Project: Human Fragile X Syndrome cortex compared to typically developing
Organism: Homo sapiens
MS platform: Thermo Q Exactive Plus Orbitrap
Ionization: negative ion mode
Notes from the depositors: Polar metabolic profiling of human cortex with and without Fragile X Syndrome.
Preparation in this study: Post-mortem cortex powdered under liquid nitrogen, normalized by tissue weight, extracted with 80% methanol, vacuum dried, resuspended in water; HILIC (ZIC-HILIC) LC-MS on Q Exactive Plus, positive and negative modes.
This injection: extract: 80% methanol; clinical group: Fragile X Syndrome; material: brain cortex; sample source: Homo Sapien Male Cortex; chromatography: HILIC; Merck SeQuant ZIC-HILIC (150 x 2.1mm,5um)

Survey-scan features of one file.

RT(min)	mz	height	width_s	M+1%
1.74	249.149	4.2e4	17	-
1.74	453.282	3.5e4	23	-
1.74	436.283	3.2e4	23	-
1.74	285.207	3.2e4	30	-
1.74	255.631	2.9e4	10	-
1.76	213.186	1.9e5	16	-
1.76	351.218	1.1e5	14	-
1.76	941.001	1.0e5	19	61
1.76	315.087	8.1e4	12	22
1.76	117.018	6.5e4	25	-
1.76	248.582	5.7e4	16	-
1.76	496.268	5.6e4	25	-
1.76	791.593	5.5e4	9	-
1.76	151.050	5.4e4	15	-
1.76	96.976	5.0e4	22	-
1.76	391.213	4.7e4	17	-
1.76	239.129	4.0e4	17	-
1.76	288.128	3.7e4	7	-
1.76	244.138	3.4e4	6	-
1.76	296.133	3.3e4	9	-
1.76	480.310	1.7e5	30	27
1.76	596.318	5.6e4	9	-
1.76	311.654	4.5e4	23	-
1.76	624.316	4.3e4	26	-
1.76	391.249	4.1e4	10	-
1.76	327.087	3.5e4	13	-
1.76	310.112	3.3e4	12	-
1.76	663.292	2.9e4	19	-
1.78	269.140	2.7e5	10	14
1.78	582.342	1.1e5	32	29
1.78	586.973	9.2e4	8	-
1.78	478.294	8.6e4	29	-
1.78	125.034	6.1e4	7	-
1.78	202.073	5.3e4	16	-
1.78	584.358	4.7e4	33	-
1.78	336.128	4.3e4	12	-
1.78	327.218	4.2e4	20	-
1.78	375.218	4.1e4	14	29
1.78	587.642	3.7e4	6	-
1.79	256.101	1.4e5	11	17
